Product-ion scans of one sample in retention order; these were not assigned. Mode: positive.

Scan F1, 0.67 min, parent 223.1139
118.0669/4;119.0733/10;120.0802/4;158.0954/16;176.1067/100;177.1117/14;223.1166/6

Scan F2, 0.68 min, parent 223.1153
118.0668/4;119.0727/14;120.0803/2;130.0652/2;143.0682/2;158.0972/18;159.0979/2;176.1075/100;177.1103/11;223.1164/5

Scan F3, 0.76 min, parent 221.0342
105.0751/2;117.0578/6;118.0635/3;119.0724/13;130.0629/3;131.0871/2;143.0729/6;149.0609/3;158.0958/17;176.1064/100;177.1111/7

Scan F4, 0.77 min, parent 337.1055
109.0751/4;130.0375/5;141.0019/5;146.0583/4;158.0747/4;158.9262/5;159.9115/4;162.0561/4;174.0950/4;192.1017/13;207.0903/5;279.1600/8;294.9640/4;297.3710/4;299.1471/6;300.2361/4;316.7923/5;318.0321/4;331.1610/5;331.2191/6;335.1662/12;337.1065/100

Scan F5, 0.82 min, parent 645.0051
150.0631/59;158.9962/72;252.9181/59;289.0276/85;294.8997/64;300.9309/62;314.9993/72;331.2092/59;374.8924/74;408.9685/59;412.4871/59;422.0862/59;454.9761/59;471.8611/64;479.0167/59;487.9154/62;490.7981/59;502.4253/69;518.6219/97;545.9990/72;564.2898/100;633.7783/74

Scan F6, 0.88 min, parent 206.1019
105.0294/3;110.9990/2;118.0666/22;130.0686/4;132.0726/5;137.0002/2;143.0732/11;144.0802/4;145.0650/2;146.0592/42;147.0639/3;155.0579/5;159.0903/13;170.0606/7;182.9960/3;188.0702/100;188.9863/3;189.0127/2;189.0746/13;190.0943/3;206.1047/3

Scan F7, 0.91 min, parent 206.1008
117.0571/2;118.0640/12;130.0655/4;132.0808/4;142.0640/5;143.0714/3;144.0806/14;145.0849/2;146.0600/42;147.0627/6;159.0912/11;160.0970/2;170.0591/4;188.0713/100;189.0735/15

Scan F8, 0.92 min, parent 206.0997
118.0653/9;130.0650/2;132.0810/4;143.0741/3;144.0800/7;146.0606/27;147.0621/3;159.0903/8;170.0596/3;188.0705/100;189.0736/13

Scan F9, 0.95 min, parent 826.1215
130.0667/11;144.1317/7;146.0606/10;188.0717/31;205.0737/13;205.0976/8;246.9230/9;352.9395/7;369.0446/7;417.9424/9;540.0013/10;557.0214/7;559.1103/6;571.0158/8;574.5273/8;621.0373/7;622.0321/100;622.9637/8;623.0338/20;638.6783/8;644.0047/14;674.9679/8

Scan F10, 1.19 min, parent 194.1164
98.0561/6;105.0338/8;111.1149/5;118.9838/8;135.0068/7;135.0431/22;136.0471/11;148.0800/7;151.0541/5;154.9439/6;170.9747/4;174.9845/4;189.0111/7;194.1146/100

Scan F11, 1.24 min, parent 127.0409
82.0622/19;84.0364/21;84.9601/100;102.9597/35

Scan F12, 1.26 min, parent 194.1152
131.9480/6;135.0420/11;135.1672/11;136.0476/5;151.0674/7;152.9562/9;164.0717/7;164.9262/4;169.9798/5;172.0008/6;173.0101/6;190.9693/6;194.1176/100

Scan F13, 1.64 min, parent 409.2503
126.0569/15;151.0228/8;191.0293/9;196.1098/9;213.1338/8;215.1386/38;216.1431/9;226.9279/7;244.9859/8;248.0788/8;256.0757/10;304.9863/8;312.1976/33;313.1923/19;335.2391/6;339.2250/11;357.2205/10;377.4000/7;388.0273/10;400.1569/9;405.8631/13;409.2447/100

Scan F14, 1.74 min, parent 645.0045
263.0728/79;307.8683/61;331.2257/63;336.4024/74;354.0246/68;360.0784/95;366.1467/82;429.1614/66;454.1151/63;462.8838/100;473.8782/84;475.9759/84;484.9383/100;494.4557/100;502.4496/100;548.8517/63;554.1602/66;555.9752/66;561.2084/66;561.7169/82;578.3457/87;607.1713/84

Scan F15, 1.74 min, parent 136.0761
88.0232/8;105.0324/10;118.9277/6;125.0228/7;133.9824/12;136.0731/100

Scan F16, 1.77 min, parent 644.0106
132.9355/7;156.9755/6;176.8965/13;186.1853/9;274.9555/11;288.0612/8;330.6756/8;384.8695/7;387.0324/7;387.9303/7;411.9850/8;413.4149/10;431.9950/12;455.8514/11;465.4998/10;479.7631/11;496.5137/8;503.3877/8;524.1257/7;559.0377/8;571.9688/8;644.0122/100

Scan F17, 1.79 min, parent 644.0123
104.9455/10;155.0654/6;163.0583/7;219.0621/6;232.9172/6;291.0331/7;300.7256/11;318.9182/6;336.9564/6;340.8697/7;342.6838/8;403.2711/7;426.9355/8;436.7447/10;444.3842/7;516.4144/7;516.9340/8;543.5262/9;563.6675/7;594.5896/8;596.2026/7;644.0100/100

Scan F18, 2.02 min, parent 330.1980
86.0965/56;107.1189/17;117.9922/14;120.0778/37;126.0541/25;142.0833/14;155.1500/20;156.0768/100;167.1158/27;179.0829/14;183.1480/52;195.1115/24;211.1488/15;226.9859/16;247.1492/21;255.1472/16;265.8775/14;266.1841/16;267.9891/16;274.1569/84;300.9912/13;330.1937/61

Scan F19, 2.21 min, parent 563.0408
108.0465/7;271.0322/12;290.0104/5;293.0140/100;294.0157/13;295.0150/10;311.0233/12;327.1849/6;363.0036/10;364.0174/7;381.6587/12;405.9738/5;431.5258/5;432.0067/4;432.4474/5;433.9376/4;471.0408/5;472.0009/6;487.4331/6;492.5308/6;520.3091/5;537.1606/6

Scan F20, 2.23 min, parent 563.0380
121.0544/3;136.0413/4;156.0168/3;251.0161/2;271.0314/3;293.0148/100;294.0191/12;295.0098/14;295.0930/3;311.0238/5;359.2528/2;363.0117/5;409.2385/2;414.9595/3;450.9927/2;474.7748/4;481.5294/4;517.0891/2;523.7197/3;555.1769/3;560.1141/2

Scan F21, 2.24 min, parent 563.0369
140.0199/4;156.0108/4;180.0689/4;219.0898/4;251.9548/4;271.0323/6;275.9348/4;292.9720/5;293.0146/100;294.0129/14;295.0113/8;311.0274/14;313.0323/4;330.1205/4;334.0366/6;345.0031/10;363.0104/4;407.2027/4;422.4624/4;468.9669/4;505.2723/4;554.1321/4

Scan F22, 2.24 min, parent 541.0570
116.0249/3;124.0364/3;156.0090/31;157.0127/9;173.0913/3;222.0443/4;235.0267/3;235.1181/4;253.0698/3;264.0578/4;271.0304/100;272.0373/9;273.0326/11;293.0150/5;331.0233/4;339.1494/4;347.0023/5;356.9624/4;373.9931/4;445.2569/4;520.2334/4;538.6945/4

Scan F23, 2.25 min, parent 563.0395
136.0787/4;175.1107/5;230.0591/3;235.9851/4;271.0312/7;284.0266/3;286.0187/5;293.0136/100;294.0143/14;295.0103/11;296.1240/3;311.0194/6;363.0129/6;407.2279/5;455.1177/4;476.5596/4;505.0133/4;513.0190/4;528.2904/4;532.4924/5;560.1550/3;561.4813/4

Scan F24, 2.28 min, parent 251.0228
115.0037/6;122.0186/9;155.1214/7;165.0295/9;177.0199/19;178.0204/14;195.0307/100;196.0000/7;199.0547/7;201.0509/6;202.0523/8;205.0190/8;207.0471/11;213.0556/9;214.9198/7;219.0650/8;223.0311/21;224.0706/14;225.0412/7;239.1452/9;241.0401/52;249.1133/7

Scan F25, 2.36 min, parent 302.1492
114.0541/12;116.0719/10;117.0580/8;118.0436/7;125.0744/9;130.0659/23;131.0702/14;132.0792/6;142.1225/42;159.0920/100;160.0743/8;160.0956/16;170.0544/12;216.9275/6;235.0396/7;255.9087/7;261.0571/6;274.1534/7;285.1228/99;286.1071/11;286.1332/22;302.1462/52

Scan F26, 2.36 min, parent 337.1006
97.1026/3;122.0010/4;152.0278/4;158.0130/3;159.0911/3;169.0210/4;173.0956/3;195.0725/3;201.0883/4;247.0929/4;247.8542/3;251.0616/3;252.1377/4;275.0482/3;290.0833/4;294.0245/3;303.0013/4;306.8407/4;331.1768/3;331.2102/11;334.9904/4;337.1041/100

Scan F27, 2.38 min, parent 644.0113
160.0863/9;211.0653/9;329.1668/13;334.0878/12;354.9265/14;382.9727/10;388.9709/11;410.0601/12;413.1748/11;446.7518/15;458.3305/10;461.9485/11;485.0560/12;498.3174/11;536.3478/14;564.1243/10;568.9612/9;580.9108/11;591.7853/11;636.3693/9;641.4785/10;644.0127/100

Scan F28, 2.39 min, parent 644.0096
115.0377/8;197.1296/8;248.8797/8;333.2770/8;337.2066/8;339.0819/9;384.0604/8;384.9820/8;425.9612/8;464.5107/9;473.8030/8;491.0800/14;504.2175/12;517.5100/9;523.5734/8;548.0082/10;561.4190/8;581.1641/8;586.0323/8;627.6646/10;629.2255/8;644.0155/100

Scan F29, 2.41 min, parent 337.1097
103.1200/53;116.9680/64;131.0928/49;132.0813/80;133.9690/73;144.0773/87;147.1250/73;159.0932/51;164.1047/60;189.0710/51;211.1189/69;230.2198/62;231.9943/80;240.0922/53;260.9218/71;268.9811/56;275.0409/76;292.9132/76;312.0843/69;313.2094/100;321.1106/53;331.1931/60

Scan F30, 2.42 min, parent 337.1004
122.0476/6;178.0500/4;186.1195/6;188.9160/5;203.0328/6;219.0181/9;223.0734/5;223.1624/5;224.1873/7;233.9389/5;236.9541/6;250.9343/3;278.0623/5;304.9857/4;314.0270/6;314.9620/4;316.1233/5;320.1100/6;330.0754/4;331.0047/4;335.0687/7;337.1051/100

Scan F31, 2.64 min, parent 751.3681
126.0541/29;138.0564/70;144.0653/7;168.0658/32;171.1090/7;186.0759/23;199.1084/20;199.1785/7;204.0846/75;227.1740/13;228.8618/6;312.1881/14;366.1044/14;366.1389/100;367.1424/22;478.0064/6;527.2997/6;545.2959/36;546.2976/17;670.3452/17;672.3644/8;751.3668/13

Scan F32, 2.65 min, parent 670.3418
98.0651/5;126.0537/12;138.0554/18;144.0664/8;149.8870/4;168.0652/6;186.0775/13;199.1069/5;204.0381/5;204.0861/100;205.0893/18;227.1754/6;294.1908/4;360.0147/4;415.1000/5;425.8523/4;426.1870/4;489.3072/4;528.2142/5;529.0084/5;545.2949/15;581.6126/4

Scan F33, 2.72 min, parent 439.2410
129.1412/4;147.0451/74;148.0461/8;203.1161/10;204.1028/38;205.1088/13;218.1239/6;221.1319/6;256.0556/4;265.0779/6;265.1624/4;275.1780/16;292.2005/100;293.2057/14;294.1827/4;297.9049/4;298.1051/5;368.7198/5;392.1378/4;421.2188/5;421.6710/4;439.2398/45

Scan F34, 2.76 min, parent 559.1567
96.9747/5;162.0547/100;163.0348/5;163.0600/8;190.0538/12;191.0524/10;204.0688/5;208.0609/22;306.0706/5;316.0819/17;334.0941/38;335.0955/8;336.0463/5;343.1447/5;352.0916/11;364.0479/5;370.8223/5;418.9025/6;423.0851/5;468.6662/5;556.2437/8;559.1550/24

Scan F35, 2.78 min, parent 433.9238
119.0491/36;147.0437/100;149.0467/5;203.1192/8;204.1013/88;215.1402/6;218.0986/5;221.1310/7;246.9701/5;260.1549/5;275.1801/21;292.2007/27;312.8655/6;331.9330/6;363.6524/9;371.1675/6;394.1192/7;396.2111/5;396.2330/9;404.7528/5;421.2069/6;433.9294/6

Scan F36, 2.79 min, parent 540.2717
129.1410/13;147.0432/57;149.0493/10;174.1122/18;205.1044/12;206.1149/10;223.1013/11;263.2031/9;275.1765/17;366.1393/11;394.2309/28;396.2341/11;408.8151/10;413.3808/10;436.2134/13;461.3564/9;464.0465/13;481.7864/10;489.0277/12;502.5689/9;531.7499/9;540.2736/100

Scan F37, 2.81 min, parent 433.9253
110.0713/4;119.0490/33;124.0400/3;129.1380/5;147.0435/100;160.0880/3;184.0023/3;195.1090/3;203.1202/8;204.0652/3;204.1018/57;211.1342/3;221.1352/7;274.1697/4;275.1759/9;292.2032/34;293.8616/3;312.2063/3;394.0296/3;396.2267/6;396.3505/3;421.2174/8

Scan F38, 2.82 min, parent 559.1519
109.0292/7;130.1310/8;162.0291/14;162.0550/100;163.0583/12;190.0508/46;204.0602/9;208.0585/27;225.1261/10;270.0839/6;280.0809/14;308.9238/8;316.0828/12;334.0782/21;352.1021/15;378.1212/8;408.3968/7;432.2079/7;498.4413/7;516.9736/8;557.4157/8;559.1512/17

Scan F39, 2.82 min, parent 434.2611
86.0951/8;110.0688/5;119.0519/16;147.0427/100;203.1196/14;204.1025/45;211.1472/7;218.1132/4;221.1350/4;236.0249/4;239.7558/4;262.1974/4;275.1742/20;292.2010/47;294.0446/4;321.1774/4;378.2156/4;396.2274/6;405.4208/4;413.9672/4;421.2123/5;425.2886/4

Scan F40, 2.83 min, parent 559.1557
98.9921/11;145.0225/10;162.0538/100;163.0576/21;190.0572/25;208.0660/17;250.0762/12;307.1020/10;333.0910/10;334.0873/26;343.9048/8;352.1010/13;398.0490/10;423.1779/8;426.7228/10;434.0112/10;447.1507/9;450.9576/9;457.0893/9;458.9179/9;515.6924/8;556.2767/9

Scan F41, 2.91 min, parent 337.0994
97.9653/48;139.0749/55;140.0662/81;164.0674/48;180.0024/48;181.0829/50;184.9292/62;191.9980/64;206.0125/48;219.1148/71;250.9363/64;252.0430/52;252.0717/71;255.0823/52;284.1062/60;291.8257/64;292.1819/83;307.0103/50;310.9802/55;312.9349/62;317.2415/67;331.1792/100

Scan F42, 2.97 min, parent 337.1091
84.0784/6;124.9875/6;138.9722/6;154.9409/6;203.0645/5;213.0948/6;216.0538/6;231.9299/5;262.9267/5;269.0680/7;274.8655/5;277.0551/6;297.9827/9;301.0122/6;302.9758/6;305.1096/6;310.9204/6;312.0042/7;316.0762/11;330.9337/8;333.0185/5;337.1050/100

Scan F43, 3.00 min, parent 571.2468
99.0345/39;162.0531/38;199.1186/43;201.1136/38;273.3032/39;274.9967/38;383.8317/48;392.0440/48;414.1968/52;459.3801/42;467.4559/57;472.4271/41;498.1972/52;517.2004/51;520.6006/39;522.2414/42;534.2260/64;538.6409/39;552.2200/55;567.2551/42;569.4285/46;571.2430/100

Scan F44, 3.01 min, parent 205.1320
84.9585/5;109.0293/4;114.0639/4;133.0951/3;137.9572/3;143.9987/5;146.9573/5;148.8806/3;158.0282/5;163.0029/4;178.1195/12;179.0376/4;179.1220/7;181.0187/4;185.0563/4;193.0511/5;197.0139/3;202.0880/3;205.1340/100

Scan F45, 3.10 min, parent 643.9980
137.0964/72;207.0237/80;219.0557/83;252.9729/78;255.1254/90;377.1900/83;418.2486/80;425.4104/72;434.3433/72;478.2510/75;485.1336/83;487.2442/78;524.5176/75;525.9832/87;530.5226/75;567.2413/90;567.7714/85;583.1923/85;586.0988/75;618.1385/97;641.0209/100;641.2717/75

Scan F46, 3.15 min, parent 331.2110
99.9863/6;105.0298/4;149.0599/17;189.0959/7;202.0435/6;213.0974/5;240.0051/6;256.1602/5;273.0213/7;279.1631/9;283.1659/5;287.3235/5;298.2265/6;307.0027/5;308.9869/7;309.9277/7;311.0598/6;312.3033/7;324.0291/5;324.9982/5;329.1967/10;331.2084/100

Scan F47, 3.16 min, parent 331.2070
136.0095/3;140.9220/5;146.0521/4;149.0588/11;168.0999/4;193.0984/4;194.9384/4;200.0964/3;206.9475/3;212.1092/3;219.0759/3;229.1887/3;231.0938/4;236.1527/5;249.0386/3;267.0145/7;305.9288/6;308.9380/4;318.1229/5;327.0253/4;329.1828/7;331.2082/100

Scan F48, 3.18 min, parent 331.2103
130.9975/4;136.0643/5;149.0597/15;185.0790/4;214.0358/4;222.0635/4;223.1570/4;229.0961/4;237.0012/4;267.8539/4;272.8995/4;274.9124/4;278.9704/5;281.0489/4;286.9705/8;293.8766/4;302.8586/6;307.2406/4;308.9074/5;329.1873/11;329.2261/5;331.2094/100

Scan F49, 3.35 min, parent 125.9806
84.0412/13;84.9585/100;102.9457/5;102.9681/14;104.0249/13;109.0229/9

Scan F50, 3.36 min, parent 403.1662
105.0347/8;157.0869/9;161.0046/13;192.0721/12;205.8928/9;236.0688/10;251.0770/7;271.1382/11;315.9117/6;327.1535/8;333.2650/7;349.1190/8;355.8474/8;375.0212/6;375.1335/6;376.2084/9;381.7183/13;382.0035/7;385.9737/7;393.7033/8;401.2071/8;403.1619/100

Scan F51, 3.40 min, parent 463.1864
102.0222/8;134.0640/10;146.0603/9;163.1101/8;171.0907/9;171.1245/8;186.0841/13;193.0531/8;249.0941/7;300.1074/7;326.1414/10;344.9116/10;358.0535/8;375.7296/11;379.0171/9;394.0336/9;401.0754/7;401.6853/10;405.9075/7;460.6638/8;460.7282/8;463.1838/100

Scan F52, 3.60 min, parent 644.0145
111.0448/10;133.1007/10;136.8961/10;195.1164/17;243.0642/12;318.0130/12;319.1096/12;387.8366/10;394.6737/12;406.4158/13;415.0125/10;458.2219/10;465.1312/10;520.7161/9;521.0831/9;526.2571/20;551.3558/12;589.4297/11;592.3508/11;608.9792/13;641.3502/13;644.0073/100

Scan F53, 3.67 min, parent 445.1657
99.9867/13;122.0599/10;154.0444/12;208.0777/10;215.0534/12;224.0335/11;241.0885/14;253.0993/17;267.0018/10;267.0556/12;271.0726/12;336.0814/12;343.0836/10;362.0364/11;410.1211/10;424.7777/10;428.1285/100;429.1428/21;430.1438/13;437.0425/11;443.3702/11;445.1648/18

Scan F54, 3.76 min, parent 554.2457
253.0505/6;283.1401/4;284.0471/6;327.9491/4;356.6765/4;394.0715/5;413.1943/4;459.0585/5;463.1832/4;470.5325/4;471.2266/4;479.0246/4;500.2187/5;503.1978/4;518.2237/9;520.4814/4;529.9370/5;536.2394/6;537.2343/8;552.2434/6;552.3422/5;554.2451/100

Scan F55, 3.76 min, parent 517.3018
117.0688/4;126.0216/16;133.1024/6;201.1676/6;208.0643/8;209.1310/5;211.1505/4;213.1626/9;225.1626/5;227.1423/4;227.1823/9;241.1930/5;295.2433/4;319.2404/9;337.2522/24;338.2601/7;462.2693/100;463.2746/22;464.2841/4;480.2765/26;481.2790/8;498.2911/10

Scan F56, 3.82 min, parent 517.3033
126.0222/19;171.1190/7;185.1338/5;199.1471/8;208.0655/10;209.1360/16;211.1462/6;213.1632/9;215.1768/6;227.1428/9;227.1796/15;337.2492/39;338.2541/13;339.2584/5;354.1758/5;462.2664/100;463.2732/34;464.2663/10;480.2774/33;481.2768/16;498.2862/16;499.3099/6

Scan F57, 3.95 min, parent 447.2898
177.0062/6;178.0567/6;187.0731/7;201.0534/10;209.0646/9;220.0713/7;233.0623/6;241.0864/9;252.0426/9;253.0802/6;254.1008/9;295.6966/6;305.0132/7;325.9643/7;382.1365/6;410.0265/7;410.1388/9;428.1335/100;429.1336/17;445.1613/27;445.2356/7;447.2894/91

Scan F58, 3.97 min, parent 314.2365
105.0693/7;111.0796/6;117.9986/6;131.0839/7;149.0594/100;175.1420/6;200.0040/9;205.0547/7;216.9812/5;234.9071/10;245.0679/10;257.0506/8;267.0135/6;267.1148/6;267.9460/7;267.9899/13;271.0303/7;277.1672/6;297.2256/6;299.1376/6;312.1076/6;314.2370/11

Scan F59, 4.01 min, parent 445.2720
136.0745/6;190.0883/6;192.1605/6;201.0527/13;219.0844/9;252.0393/6;267.0599/9;277.9445/6;288.1047/6;323.2072/7;327.1343/8;332.1002/7;337.0408/6;349.0737/6;362.8463/6;385.0163/7;390.9912/6;393.1314/7;427.2447/6;428.1344/100;429.1319/27;430.1352/9

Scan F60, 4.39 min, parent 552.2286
145.0548/9;264.0934/11;269.1041/13;291.0030/9;299.1387/11;309.0290/9;395.2263/36;413.2350/31;415.2246/11;431.2577/24;446.9149/9;454.3005/14;493.1875/17;494.1959/11;511.2104/46;512.2109/16;513.2017/17;529.1572/16;529.2163/100;530.2321/33;535.2269/11;550.2621/10

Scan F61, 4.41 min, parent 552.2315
148.0732/8;169.0980/7;229.1879/7;251.0982/10;287.1328/10;395.2205/19;396.2313/12;413.2408/50;414.2337/9;415.2414/9;431.2502/20;433.2480/8;454.2919/8;467.9383/8;477.3151/8;493.1992/8;494.1907/16;496.5782/8;511.2014/32;529.2117/100;530.2145/17;532.2249/15

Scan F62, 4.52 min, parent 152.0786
109.0483/20;111.9535/8;114.0213/11;117.0431/12;124.0076/20;128.0218/11;129.0630/100;130.0103/9;132.0390/17;133.0558/17;134.0089/14;134.9929/10;135.0445/17;138.0272/13;138.0690/45;142.0620/18;150.0789/14

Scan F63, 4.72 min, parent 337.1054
99.9868/6;139.1182/7;174.9809/4;190.9909/5;214.8785/4;224.9860/4;232.9084/4;253.9410/6;259.9253/4;268.1552/5;269.2068/5;271.8905/6;307.0502/6;315.8828/5;333.2354/4;334.2173/4;335.2078/5;337.1068/100

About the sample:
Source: Homo sapiens
MS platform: impact
Material: feces
Extract: ethanol-water (9:1)
Clinical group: healthy
Time: day 0
Method: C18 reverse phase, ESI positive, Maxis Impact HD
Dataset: Malawi Legume Study
